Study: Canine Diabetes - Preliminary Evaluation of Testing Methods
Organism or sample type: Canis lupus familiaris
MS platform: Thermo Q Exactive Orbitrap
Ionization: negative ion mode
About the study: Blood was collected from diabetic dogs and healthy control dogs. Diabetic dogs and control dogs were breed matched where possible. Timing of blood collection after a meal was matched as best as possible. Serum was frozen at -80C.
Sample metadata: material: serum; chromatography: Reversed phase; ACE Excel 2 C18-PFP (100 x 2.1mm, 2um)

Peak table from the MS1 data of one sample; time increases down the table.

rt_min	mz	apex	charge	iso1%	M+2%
1.21	115.0036	1.8e5	-	-	-
1.21	246.0052	1.3e5	-	-	-
1.21	258.0957	1.2e5	-	-	-
1.21	323.0067	9.8e4	-	-	-
1.21	245.0274	8.6e4	-	-	-
1.21	281.0273	8.6e4	-	-	-
1.21	71.0132	4.1e5	-	-	-
1.21	232.9389	2.6e5	-	-	-
1.21	125.0011	2.5e5	-	-	-
1.21	203.1036	1.7e5	-	-	-
1.21	177.0040	1.3e5	-	-	-
1.21	208.0727	1.2e5	-	-	-
1.21	167.0227	1.1e5	-	-	-
1.21	253.0937	1.1e5	-	-	-
1.21	163.0248	1.1e5	-	-	-
1.21	231.0312	9.9e4	-	-	-
1.21	96.9692	6.0e5	-	-	-
1.21	117.0193	5.2e5	-	-	-
1.21	244.9912	3.0e5	-	-	-
1.21	221.0120	2.8e5	-	-	-
1.21	295.1409	2.4e5	-	-	-
1.21	264.9654	2.4e5	-	-	-
1.21	243.0596	2.3e5	-	-	-
1.21	115.0205	2.1e5	-	-	-
1.21	173.0928	1.2e5	-	-	-
1.21	303.1304	1.2e5	-	-	-
1.22	210.0882	3.5e5	-	-	-
1.22	203.0140	3.0e5	-	-	-
1.22	188.0562	1.9e5	-	-	-
1.22	92.0066	1.8e5	-	-	-
1.22	390.1382	1.5e5	-	-	-
1.22	148.0073	1.5e5	-	-	-
1.22	163.0611	1.3e5	-	-	-
1.22	84.0087	1.2e5	-	-	-
1.22	313.0040	1.2e5	-	-	-
1.22	144.0302	1.1e5	-	-	-
1.22	264.0117	1.0e5	-	-	-
1.22	346.1115	1.0e5	-	-	-
1.22	82.9537	9.3e4	-	-	-
1.22	336.0829	8.1e4	-	-	-
1.22	92.0251	7.9e4	-	-	-
1.22	314.1009	2.6e5	-	-	-
1.22	147.0298	2.3e5	-	-	-
1.22	390.1014	1.4e5	-	-	-
1.22	126.9979	9.8e4	-	-	-
1.22	217.0827	1.4e5	-	-	-
1.23	192.0335	3.7e5	-	-	-
1.23	220.9757	1.7e5	-	-	-
1.23	216.0875	8.6e4	-	-	-
1.23	145.0142	3.9e5	-	-	-
1.23	191.0197	2.5e5	-	-	-
1.23	173.0091	1.5e5	-	-	-
1.23	234.1345	1.0e5	-	-	-
1.23	324.0933	2.0e5	-	-	-
1.23	112.0040	8.6e4	-	-	-
1.24	158.0151	8.2e4	-	-	-
1.24	218.9821	5.3e5	1	6	-
1.24	94.9246	8.2e4	-	-	-
1.25	164.8360	2.0e5	-	-	-
1.25	89.0751	1.5e5	-	-	-
1.25	88.8994	1.4e5	-	-	-
1.26	165.0226	2.2e5	-	-	-
1.26	299.0856	1.7e5	1	14	-
1.26	88.9015	8.1e4	-	-	-
1.26	89.0098	2.0e5	-	-	-
1.26	223.0459	1.3e5	-	-	-
1.26	169.0617	1.2e5	-	-	-
1.27	130.0146	1.7e5	-	-	-
1.27	299.0496	4.2e5	1	11	-
1.27	245.0308	1.8e5	-	-	-
1.27	317.0301	1.5e5	-	-	-
1.27	375.1520	9.7e4	-	-	-
1.27	285.0389	8.8e4	-	-	-
1.27	405.0097	8.6e4	-	-	-
1.27	397.1339	1.1e5	1	9	-
1.27	145.0617	8.3e4	-	-	-
1.28	175.0244	1.2e5	-	-	-
1.28	88.0037	2.7e5	-	-	-
1.28	197.8079	1.9e5	-	-	-
1.28	195.8109	1.5e5	-	-	-
1.29	148.0252	8.4e4	-	-	-
1.30	257.8190	7.9e4	-	-	-
1.31	162.8391	6.1e5	-	-	-
1.31	146.0459	2.1e5	-	-	-
1.31	199.8049	1.0e5	-	-	-
1.31	160.8420	6.5e5	-	-	-
1.31	88.8992	1.2e5	-	-	-
1.31	221.0302	3.0e5	1	9	-
1.31	311.0256	8.8e4	-	-	-
1.32	188.9129	2.4e5	-	-	-
1.32	184.0363	1.0e5	-	-	-
1.32	351.0567	3.7e5	1	16	-
1.33	88.9652	2.1e5	-	-	-
1.33	180.0336	1.7e5	1	5	-
1.34	169.0176	3.4e5	1	3	5
1.34	178.8840	9.7e4	-	-	-
1.35	291.0833	4.6e5	1	12	-
1.35	245.0778	3.6e5	1	9	-
1.35	144.0302	8.4e4	-	-	-
1.35	100.9879	1.2e5	-	-	-
1.35	335.0733	1.6e5	-	-	-
1.35	173.0202	9.9e4	-	-	-
1.36	117.0557	1.1e5	-	-	-
1.36	281.0544	2.5e5	1	11	31
1.37	164.0387	1.8e5	-	-	-
1.38	100.9879	1.3e5	-	-	-
1.38	175.0723	7.8e4	-	-	-
1.38	133.0507	5.4e5	-	-	-
1.38	293.9740	8.2e4	-	-	-
1.39	216.0309	3.9e5	-	-	-
1.39	221.9407	1.2e5	-	-	-
1.39	102.9566	2.3e5	-	-	-
1.39	278.0014	1.9e5	1	10	-
1.39	210.9721	9.0e4	-	-	-
1.40	100.9879	1.3e5	-	-	-
1.41	311.0498	1.9e5	1	14	-
1.41	355.0394	1.4e5	1	14	-
1.42	174.0407	3.9e5	1	8	-
1.42	129.0195	3.8e5	1	7	-
1.42	153.0304	1.5e5	-	-	-
1.42	341.0280	1.0e5	-	-	-
1.43	89.0097	2.1e5	-	-	-
1.43	223.0757	1.9e5	1	10	-
1.45	146.9386	2.1e5	-	-	-
1.45	196.9206	8.2e4	-	-	-
1.45	204.0875	1.2e5	-	-	-
1.45	150.0421	1.1e5	-	-	-
1.46	89.0752	1.5e5	-	-	-
1.46	88.8989	1.2e5	-	-	-
1.47	255.8220	9.7e4	-	-	-
1.47	197.8079	1.3e5	-	-	-
1.47	195.8109	1.1e5	-	-	-
1.47	257.8191	9.2e4	-	-	-
1.48	222.9356	1.2e5	-	-	-
1.48	104.9536	9.4e4	-	-	-
1.49	88.9011	8.2e4	-	-	-
1.49	204.9796	1.3e5	-	-	-
1.49	210.0441	4.4e5	-	-	-
1.49	198.9363	1.6e5	-	-	-
1.50	124.0075	1.2e5	-	-	-
1.50	298.9167	2.3e5	1	16	8
1.51	135.0122	1.2e5	1	8	-
1.51	281.0875	1.0e5	-	-	-
1.52	146.9611	2.5e5	-	-	-
1.52	147.0299	5.5e5	1	7	-
1.52	164.9272	2.2e5	-	-	-
1.52	100.9879	1.6e5	-	-	-
1.53	152.9785	1.2e5	-	-	-
1.53	134.8654	1.0e5	-	-	-
1.53	88.9010	8.0e4	-	-	-
1.54	430.0714	2.2e5	-	-	-
1.54	180.9733	2.0e5	-	-	-
1.54	242.9434	1.8e5	-	-	-
1.54	335.0836	1.2e5	-	-	-
1.54	311.0657	9.0e4	-	-	-
1.54	178.9774	9.5e4	-	-	-
1.54	386.0816	4.7e5	1	17	5
1.54	334.0892	2.3e5	-	-	-
1.54	581.1614	1.1e5	1	25	41
1.54	256.0936	9.6e4	-	-	-
1.55	300.0836	3.0e5	1	15	-
1.55	340.0759	2.4e5	1	14	-
1.55	316.0788	1.9e5	1	17	-
1.55	416.0617	9.3e4	-	-	-
1.55	376.0528	8.9e4	-	-	-
1.55	370.0551	6.7e5	1	15	5
1.55	346.0890	5.1e5	1	13	-
1.55	391.0626	4.9e5	1	21	6
1.55	301.0678	4.6e5	1	15	-
1.55	591.1902	3.5e5	1	24	9
1.55	408.0892	2.4e5	1	16	-
1.55	100.9879	1.6e5	-	-	-
1.55	347.0729	1.5e5	1	17	-
1.55	88.8991	8.4e4	-	-	-
1.55	545.1845	8.1e4	1	15	-
1.55	390.0789	2.7e5	-	-	-
1.55	248.0773	9.3e4	-	-	-
1.56	202.0721	1.2e5	1	7	-
1.56	412.1474	2.0e5	1	19	-
1.56	265.0927	1.0e5	1	9	-
1.57	123.0564	1.3e5	-	-	-
1.57	133.0507	3.9e5	-	-	-
1.57	121.0407	1.6e5	-	-	-
1.57	238.0488	9.3e4	-	-	-
1.57	242.0782	3.1e5	1	11	-
1.57	288.0837	2.8e5	1	11	-
1.57	207.0388	1.6e5	1	7	-
1.58	167.0461	8.5e4	-	-	-
1.58	144.0778	1.4e5	-	-	-
1.60	88.8991	8.9e4	-	-	-
1.62	129.0194	5.3e5	-	-	-
1.62	190.9284	2.9e5	-	-	-
1.62	219.9920	1.1e5	-	-	-
1.64	257.8191	1.1e5	-	-	-
1.65	89.0751	1.0e5	-	-	-
1.66	116.0352	1.2e5	-	-	-
1.68	84.9903	1.6e5	-	-	-
1.70	164.8360	1.3e5	-	-	-
1.70	89.0092	2.2e5	-	-	-
1.70	240.9278	1.1e5	-	-	-
1.71	161.0647	1.1e5	-	-	-
1.72	228.0489	8.3e4	-	-	-
1.72	337.0776	1.1e5	1	15	-
1.73	164.9474	2.5e5	-	-	-
1.73	204.9795	1.4e5	-	-	-
1.73	160.8420	4.2e5	-	-	-
1.73	162.8391	4.0e5	-	-	-
1.75	255.8220	1.1e5	-	-	-
1.75	199.8049	8.2e4	-	-	-
1.75	197.8078	1.8e5	-	-	-
1.76	115.0036	9.9e4	-	-	-
1.77	256.0938	1.0e5	-	-	-
1.77	314.8970	1.5e5	-	-	-
1.77	345.9725	1.1e5	1	11	-
1.78	206.0491	4.1e5	-	-	-
1.78	172.0251	1.0e5	-	-	-
1.78	240.0124	5.2e5	1	9	-
1.78	257.0778	3.6e5	1	12	-
1.78	279.0596	2.9e5	1	16	-
1.78	98.9556	2.1e5	-	-	-
1.78	318.0452	1.6e5	1	8	-
1.78	258.0201	1.4e5	1	26	-
1.78	168.0178	1.3e5	-	-	-
1.78	264.9880	5.4e5	1	6	6
1.78	335.0492	4.5e5	-	-	-
1.78	166.0134	3.4e5	-	-	-
1.78	247.9841	2.2e5	-	-	-
1.78	126.0198	1.5e5	-	-	-
1.78	286.9699	1.4e5	-	-	-
1.78	296.0633	9.7e4	-	-	-
1.78	341.0301	8.2e4	-	-	-
1.79	257.9931	3.0e5	-	-	-
1.79	185.9939	2.2e5	-	-	-
1.79	150.0171	1.4e5	-	-	-
1.79	285.0111	1.1e5	-	-	-
1.79	384.9586	1.0e5	-	-	-
1.79	165.0053	9.3e4	-	-	-
1.79	129.0325	8.2e4	-	-	-
1.79	187.9909	7.9e4	-	-	-
1.79	278.9981	4.0e5	1	10	-
1.79	235.0084	1.4e5	1	19	-
1.79	290.8740	1.4e5	-	-	-
1.79	164.0120	1.2e5	-	-	-
1.79	226.0121	1.1e5	-	-	-
1.79	288.8767	1.6e5	-	-	-
1.80	208.9373	5.3e5	-	-	-
1.80	301.9829	1.5e5	-	-	-
1.80	216.9093	1.3e5	-	-	-
1.81	89.0100	2.1e5	-	-	-
1.81	194.9274	1.8e5	-	-	-
1.81	292.0786	1.5e5	1	14	-
1.81	100.9878	1.3e5	-	-	-
1.83	71.0132	2.1e5	1	4	-
1.83	159.0298	1.6e5	-	-	-
1.83	288.1201	7.9e4	-	-	-
1.83	100.9878	1.2e5	-	-	-
1.84	114.0560	1.0e5	-	-	-
1.84	270.9072	8.3e4	-	-	-
1.85	197.8078	2.1e5	-	-	-
1.85	195.8109	1.5e5	-	-	-
1.85	255.8220	1.4e5	-	-	-
1.85	198.0771	9.4e4	-	-	-
1.86	198.0383	1.4e5	-	-	-
1.86	100.9879	1.2e5	-	-	-
1.86	226.9179	1.2e5	-	-	-
1.86	112.0404	8.8e4	-	-	-
1.86	199.8050	8.6e4	-	-	-
1.87	197.0397	2.0e5	-	-	-
1.88	192.0230	9.1e4	1	21	-
1.90	257.8190	1.2e5	-	-	-
1.90	88.8991	8.2e4	-	-	-
1.92	100.9879	1.4e5	-	-	-
1.93	151.0070	4.7e5	-	-	-
1.93	88.9654	2.3e5	-	-	-
1.93	89.0755	9.0e4	-	-	-
1.94	183.0410	1.4e5	-	-	-
1.95	137.0356	2.2e5	1	8	-
1.95	139.0513	1.0e5	-	-	-
1.95	173.0454	9.3e4	-	-	-
1.96	88.8991	7.8e4	-	-	-
1.96	89.0751	9.7e4	-	-	-
1.97	118.9420	2.1e5	-	-	-
1.97	203.0185	1.4e5	-	-	-
1.97	176.9627	9.9e4	-	-	-
1.97	221.0542	9.0e4	-	-	-
1.98	137.0469	2.4e5	1	5	-
1.98	232.9744	2.0e5	-	-	-
1.98	271.0318	1.5e5	-	-	-
1.98	240.9278	1.2e5	-	-	-
1.98	171.0079	1.9e5	-	-	-
1.98	136.0282	1.8e5	-	-	-
1.98	132.9950	1.2e5	-	-	-
1.98	210.9725	1.0e5	-	-	-
1.98	200.9497	9.9e4	-	-	-
1.98	175.0247	2.2e5	1	6	-
1.98	215.0012	8.5e4	-	-	-
1.99	137.0583	2.9e5	1	8	-
1.99	254.9797	8.4e4	-	-	-
2.00	199.0287	3.1e5	-	-	-
2.00	148.0332	8.1e4	1	15	-
2.00	172.9403	4.9e5	1	5	-
2.00	216.9299	2.0e5	-	-	-
2.00	178.9577	1.2e5	-	-	-
2.00	169.0118	1.4e5	-	-	-
2.01	114.9932	1.2e5	-	-	-
2.01	88.8995	9.3e4	-	-	-
2.02	161.0091	5.9e5	1	6	-
2.03	115.0036	1.7e5	-	-	-
2.05	183.0637	8.8e4	-	-	-
2.05	129.0195	1.7e5	-	-	-
2.05	197.8078	9.8e4	-	-	-
2.05	255.8221	9.7e4	-	-	-
2.06	195.8108	8.1e4	-	-	-
2.06	257.8191	8.8e4	-	-	-
2.07	120.0127	8.6e4	-	-	-
2.07	239.0146	1.5e5	-	-	-
2.07	300.9853	1.5e5	-	-	-
2.07	298.9167	2.9e5	-	-	-
2.07	85.0288	7.9e4	-	-	-
2.08	79.9566	1.2e5	-	-	-
2.08	265.0925	1.6e5	-	-	-
2.09	291.0396	4.8e5	-	-	-
2.09	179.0197	8.2e4	-	-	-
2.09	193.0096	2.4e5	-	-	-
2.09	231.0451	2.3e5	-	-	-
2.09	265.0360	9.7e4	-	-	-
2.09	202.9643	3.8e5	-	-	-
2.09	297.0089	1.9e5	-	-	-
2.09	162.9954	1.3e5	-	-	-
2.09	85.0288	1.3e5	-	-	-
2.09	141.0110	1.1e5	-	-	-
2.09	375.0680	9.5e4	-	-	-
2.09	191.0200	9.3e4	-	-	-
2.10	163.0247	6.1e5	1	7	-
2.10	292.0703	3.3e5	1	14	30
2.10	392.0945	1.5e5	-	-	-
2.10	88.9013	8.7e4	-	-	-
2.10	175.0246	5.0e5	1	6	-
2.10	360.1410	3.4e5	1	19	-
2.10	160.9986	2.7e5	-	-	-
2.10	201.0214	2.3e5	-	-	-
2.10	396.1078	2.0e5	1	24	-
2.10	119.0348	1.7e5	-	-	-
2.10	149.0456	1.6e5	-	-	-
2.10	285.0727	1.4e5	-	-	-
2.10	259.0069	1.3e5	-	-	-
2.10	246.9547	7.9e4	-	-	-
2.10	215.0172	6.8e5	-	-	-
2.10	276.9875	3.9e5	1	6	-
2.10	89.0093	2.4e5	-	-	-
2.10	100.9878	1.6e5	-	-	-
2.10	278.9804	1.5e5	-	-	-
2.10	330.0941	9.6e4	-	-	-
2.11	89.0750	1.6e5	-	-	-
2.11	305.0684	7.9e4	-	-	-
2.11	367.1253	7.9e4	-	-	-
2.11	88.8993	1.6e5	-	-	-
2.12	88.9650	2.3e5	-	-	-
2.12	214.0768	3.2e5	-	-	-
2.12	103.1513	1.1e5	-	-	-
2.13	272.0886	2.9e5	1	12	-
2.13	241.0118	9.3e4	-	-	-
2.13	330.1304	9.0e4	-	-	-
2.13	92.0066	1.9e5	-	-	-
2.13	226.0833	1.1e5	-	-	-
2.13	262.0597	1.2e5	-	-	-
2.14	183.9998	2.0e5	-	-	-
2.14	250.9841	2.6e5	1	5	-
2.14	148.9545	2.5e5	-	-	-
2.14	221.9406	2.0e5	-	-	-
2.14	219.0087	1.2e5	-	-	-
2.14	134.8654	9.1e4	-	-	-
2.14	191.0131	9.1e4	-	-	-
2.15	205.0352	2.6e5	-	-	-
2.15	72.9925	4.0e5	-	-	-
2.15	170.8708	9.7e4	-	-	-
2.15	174.0771	3.6e5	1	9	-
2.15	276.0173	2.8e5	-	-	-
2.16	216.0988	1.2e5	-	-	-
2.16	130.0873	5.6e5	1	7	-
2.17	206.9943	1.8e5	-	-	-
2.17	100.9878	1.5e5	-	-	-
2.17	132.9950	1.4e5	-	-	-
2.17	242.9432	1.3e5	-	-	-
2.17	215.0327	1.2e5	-	-	-
2.17	152.9785	9.8e4	-	-	-
2.17	265.9886	8.7e4	-	-	-
2.17	89.0764	8.6e4	-	-	-
2.18	198.0746	1.2e5	-	-	-
2.18	196.9657	8.4e4	-	-	-
2.18	260.0450	2.6e5	-	-	-
2.18	132.8680	8.3e4	-	-	-
2.18	79.9567	8.5e4	-	-	-
2.19	180.9733	1.6e5	-	-	-
2.19	274.0017	9.1e4	1	21	-
2.19	133.0507	3.2e5	1	7	-
2.19	131.0543	1.8e5	-	-	-
2.19	88.0400	1.1e5	-	-	-
2.19	218.9457	4.5e5	1	5	-
2.19	198.0383	1.3e5	-	-	-
